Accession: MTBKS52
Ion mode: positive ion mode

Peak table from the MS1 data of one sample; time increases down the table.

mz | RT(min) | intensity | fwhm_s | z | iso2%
314.281 | 14.47 | 4.6e1 | 11 | - | -
506.460 | 14.47 | 7.1e0 | 4 | - | -
271.096 | 14.48 | 5.2e1 | 29 | - | -
449.267 | 14.49 | 5.1e1 | 32 | - | -
158.963 | 14.49 | 1.6e1 | 5 | - | -
146.979 | 14.49 | 7.1e0 | 4 | - | -
140.997 | 14.50 | 4.5e1 | 3 | - | -
291.609 | 14.50 | 2.2e1 | 7 | - | -
512.236 | 14.50 | 2.2e1 | 5 | - | -
290.617 | 14.50 | 3.7e1 | 10 | - | -
578.198 | 14.50 | 2.8e1 | 7 | - | -
486.297 | 14.50 | 1.1e1 | 4 | - | -
507.279 | 14.51 | 4.0e1 | 8 | - | -
186.980 | 14.51 | 3.8e1 | 7 | - | -
112.519 | 14.51 | 3.2e1 | 16 | - | -
538.196 | 14.51 | 2.1e1 | 4 | - | -
580.215 | 14.51 | 2.0e1 | 5 | - | -
337.271 | 14.51 | 1.8e1 | 5 | - | -
643.104 | 14.51 | 1.1e1 | 7 | - | -
543.204 | 14.52 | 3.2e1 | 4 | 1 | -
582.233 | 14.52 | 1.5e1 | 4 | - | -
188.983 | 14.52 | 1.0e1 | 2 | - | -
117.970 | 14.52 | 8.1e0 | 3 | - | -
449.274 | 14.53 | 4.3e1 | 6 | - | -
506.478 | 14.53 | 9.7e0 | 4 | - | -
223.990 | 14.54 | 4.0e1 | 12 | - | -
540.195 | 14.55 | 4.2e1 | 13 | - | -
165.990 | 14.55 | 2.0e1 | 3 | - | -
433.250 | 14.55 | 1.0e1 | 4 | - | -
513.222 | 14.55 | 1.0e1 | 3 | - | -
680.152 | 14.55 | 8.1e0 | 3 | - | -
304.981 | 14.55 | 1.9e1 | 8 | - | -
512.246 | 14.55 | 1.5e1 | 10 | - | -
965.543 | 14.56 | 2.0e1 | 7 | - | -
685.122 | 14.56 | 1.6e1 | 6 | - | -
241.883 | 14.57 | 2.2e1 | 5 | - | -
352.320 | 14.57 | 2.1e1 | 3 | - | -
968.558 | 14.57 | 1.3e1 | 7 | - | -
114.014 | 14.57 | 9.1e0 | 6 | - | -
483.277 | 14.58 | 3.8e1 | 5 | - | -
291.616 | 14.58 | 3.4e1 | 6 | - | -
536.191 | 14.58 | 2.1e1 | 5 | - | -
291.120 | 14.58 | 1.1e1 | 4 | - | -
443.347 | 14.58 | 9.1e0 | 4 | - | -
633.473 | 14.58 | 7.9e0 | 6 | - | -
338.339 | 14.59 | 1.2e1 | 4 | - | -
102.125 | 14.59 | 9.1e0 | 5 | - | -
302.981 | 14.60 | 4.9e1 | 14 | - | -
269.099 | 14.60 | 1.8e1 | 5 | - | -
1021.464 | 14.60 | 1.6e1 | 12 | - | -
484.268 | 14.60 | 1.2e1 | 4 | - | -
496.406 | 14.60 | 7.1e0 | 5 | - | -
485.286 | 14.61 | 4.5e1 | 13 | - | -
1023.452 | 14.61 | 1.5e1 | 5 | - | -
114.019 | 14.61 | 1.0e1 | 10 | - | -
282.913 | 14.61 | 9.1e0 | 5 | - | -
496.493 | 14.61 | 9.1e0 | 4 | - | -
182.964 | 14.62 | 5.4e1 | 14 | - | -
552.546 | 14.62 | 1.3e1 | 8 | - | -
244.890 | 14.62 | 1.2e1 | 4 | - | -
453.802 | 14.62 | 1.2e1 | 4 | - | -
506.254 | 14.63 | 2.5e1 | 6 | - | -
142.991 | 14.63 | 2.2e1 | 9 | - | -
271.589 | 14.63 | 1.2e1 | 5 | - | -
682.365 | 14.64 | 4.2e1 | 5 | - | -
115.967 | 14.64 | 2.6e1 | 12 | - | -
337.274 | 14.64 | 2.3e1 | 3 | - | -
578.183 | 14.64 | 2.1e1 | 5 | - | -
544.200 | 14.64 | 1.2e1 | 8 | - | -
378.338 | 14.65 | 8.1e0 | 5 | - | -
388.142 | 14.66 | 5.0e1 | 4 | - | -
243.886 | 14.66 | 4.9e1 | 11 | - | -
738.389 | 14.66 | 4.8e1 | 3 | - | -
223.994 | 14.66 | 3.7e1 | 7 | - | -
668.350 | 14.66 | 3.7e1 | 5 | - | -
724.377 | 14.66 | 2.6e1 | 3 | 1 | -
291.614 | 14.66 | 2.4e1 | 5 | - | -
408.656 | 14.66 | 1.7e1 | 4 | - | -
969.551 | 14.66 | 9.1e0 | 4 | - | -
536.195 | 14.66 | 2.2e1 | 3 | - | -
367.627 | 14.67 | 3.8e1 | 5 | 2 | -
270.607 | 14.67 | 1.7e1 | 4 | - | -
538.212 | 14.67 | 1.3e1 | 8 | - | -
574.540 | 14.67 | 9.1e0 | 5 | - | -
661.273 | 14.67 | 8.1e0 | 3 | - | -
509.280 | 14.68 | 7.1e0 | 5 | - | -
241.888 | 14.69 | 2.5e1 | 9 | - | -
640.312 | 14.69 | 2.1e1 | 2 | - | -
291.113 | 14.69 | 1.1e1 | 3 | - | -
245.877 | 14.70 | 1.9e1 | 5 | - | -
101.073 | 14.71 | 2.7e1 | 21 | - | -
537.194 | 14.71 | 2.1e1 | 8 | - | -
468.277 | 14.71 | 1.8e1 | 4 | - | -
967.550 | 14.71 | 1.5e1 | 10 | - | -
510.506 | 14.71 | 1.3e1 | 6 | - | -
102.126 | 14.71 | 1.1e1 | 6 | - | -
512.508 | 14.71 | 8.1e0 | 5 | - | -
114.012 | 14.71 | 7.9e0 | 5 | - | -
540.193 | 14.71 | 3.9e1 | 8 | - | -
641.110 | 14.71 | 1.4e1 | 5 | - | -
138.978 | 14.71 | 1.2e1 | 4 | - | -
269.100 | 14.71 | 9.1e0 | 4 | - | -
533.499 | 14.71 | 8.1e0 | 3 | - | -
486.284 | 14.72 | 9.1e0 | 5 | - | -
685.132 | 14.73 | 1.8e1 | 12 | - | -
558.515 | 14.73 | 8.1e0 | 5 | - | -
284.912 | 14.74 | 3.6e1 | 5 | - | -
144.981 | 14.74 | 2.3e1 | 5 | - | -
639.128 | 14.74 | 2.2e1 | 7 | - | -
154.968 | 14.74 | 1.7e1 | 7 | - | -
467.272 | 14.75 | 4.6e1 | 12 | - | -
578.186 | 14.75 | 1.8e1 | 4 | - | -
433.248 | 14.75 | 1.4e1 | 4 | - | -
648.654 | 14.75 | 1.0e1 | 8 | - | -
117.961 | 14.75 | 9.1e0 | 7 | - | -
145.958 | 14.76 | 3.1e1 | 20 | - | -
354.339 | 14.76 | 3.1e1 | 5 | - | -
540.549 | 14.76 | 9.3e0 | 4 | - | -
291.616 | 14.77 | 2.4e1 | 3 | - | -
113.966 | 14.77 | 1.2e1 | 4 | - | -
110.019 | 14.77 | 3.1e1 | 39 | - | -
101.013 | 14.77 | 1.5e1 | 7 | - | -
538.538 | 14.77 | 1.3e1 | 5 | - | -
482.472 | 14.77 | 1.3e1 | 10 | - | -
494.470 | 14.77 | 1.0e1 | 4 | - | -
610.621 | 14.77 | 8.1e0 | 5 | - | -
530.461 | 14.77 | 8.1e0 | 6 | - | -
291.112 | 14.77 | 8.1e0 | 2 | - | -
731.433 | 14.77 | 6.8e0 | 4 | - | -
640.123 | 14.78 | 1.1e1 | 5 | - | -
532.485 | 14.78 | 1.0e1 | 5 | - | -
101.510 | 14.78 | 1.0e1 | 8 | - | -
282.908 | 14.78 | 6.1e0 | 3 | - | -
312.262 | 14.79 | 1.2e1 | 5 | - | -
101.073 | 14.80 | 2.8e1 | 3 | - | -
178.991 | 14.80 | 1.3e1 | 4 | - | -
546.501 | 14.80 | 8.7e0 | 4 | - | -
534.504 | 14.81 | 1.5e1 | 6 | - | -
313.906 | 14.81 | 1.3e1 | 4 | - | -
354.184 | 14.81 | 1.3e1 | 4 | - | -
606.600 | 14.81 | 1.2e1 | 3 | - | -
186.977 | 14.82 | 4.1e1 | 4 | - | -
141.960 | 14.82 | 2.4e1 | 5 | - | -
448.258 | 14.82 | 3.7e1 | 5 | - | -
352.181 | 14.82 | 2.4e1 | 4 | - | -
125.970 | 14.82 | 1.3e1 | 7 | - | -
466.269 | 14.83 | 4.3e1 | 4 | - | -
540.207 | 14.83 | 1.8e1 | 5 | - | -
578.203 | 14.83 | 1.5e1 | 5 | - | -
101.009 | 14.83 | 1.4e1 | 11 | - | -
480.457 | 14.83 | 1.3e1 | 7 | - | -
564.549 | 14.83 | 1.2e1 | 8 | - | -
674.675 | 14.83 | 8.1e0 | 5 | - | -
494.805 | 14.84 | 1.3e1 | 6 | - | -
685.142 | 14.84 | 1.3e1 | 4 | - | -
468.282 | 14.84 | 1.1e1 | 11 | - | -
100.957 | 14.84 | 1.0e1 | 4 | - | -
101.969 | 14.84 | 7.1e0 | 9 | - | -
245.884 | 14.85 | 4.6e1 | 4 | - | -
302.979 | 14.85 | 3.9e1 | 8 | - | -
265.255 | 14.85 | 2.6e1 | 5 | - | -
271.104 | 14.85 | 2.2e1 | 4 | - | -
165.992 | 14.86 | 2.2e1 | 6 | - | -
592.600 | 14.86 | 1.8e1 | 3 | - | -
537.196 | 14.86 | 1.7e1 | 5 | - | -
452.431 | 14.86 | 7.1e0 | 4 | - | -
716.183 | 14.87 | 7.1e0 | 6 | - | -
466.259 | 14.88 | 2.5e1 | 4 | - | -
101.506 | 14.88 | 1.9e1 | 4 | - | -
542.213 | 14.88 | 1.8e1 | 4 | - | -
113.962 | 14.88 | 1.4e1 | 5 | - | -
501.375 | 14.88 | 1.1e1 | 4 | - | -
450.273 | 14.88 | 6.1e0 | 5 | - | -
443.343 | 14.88 | 8.1e0 | 5 | - | -
576.540 | 14.89 | 1.4e1 | 4 | - | -
539.196 | 14.90 | 4.7e1 | 9 | - | -
528.553 | 14.90 | 1.0e1 | 6 | - | -
270.099 | 14.91 | 2.7e1 | 5 | - | -
167.985 | 14.91 | 1.1e1 | 6 | - | -
246.881 | 14.91 | 1.0e1 | 4 | - | -
314.286 | 14.92 | 3.2e1 | 3 | - | -
580.227 | 14.92 | 2.1e1 | 5 | - | -
291.617 | 14.92 | 2.0e1 | 9 | - | -
522.510 | 14.92 | 1.7e1 | 5 | - | -
109.520 | 14.92 | 9.1e0 | 9 | - | -
524.509 | 14.93 | 1.7e1 | 7 | - | -
149.021 | 14.93 | 1.1e1 | 4 | - | -
492.464 | 14.93 | 1.3e1 | 4 | - | -
381.202 | 14.93 | 1.2e1 | 4 | - | -
112.968 | 14.93 | 8.1e0 | 4 | - | -
187.984 | 14.93 | 7.1e0 | 7 | - | -
497.465 | 14.94 | 1.2e1 | 5 | - | -
535.499 | 14.94 | 9.1e0 | 4 | - | -
395.364 | 14.95 | 1.0e1 | 4 | - | -
142.990 | 14.96 | 3.0e1 | 6 | - | -
485.286 | 14.96 | 3.0e1 | 9 | - | -
263.239 | 14.96 | 2.4e1 | 6 | - | -
448.254 | 14.96 | 1.3e1 | 3 | - | -
114.016 | 14.97 | 2.1e1 | 5 | - | -
113.514 | 14.97 | 1.3e1 | 4 | - | -
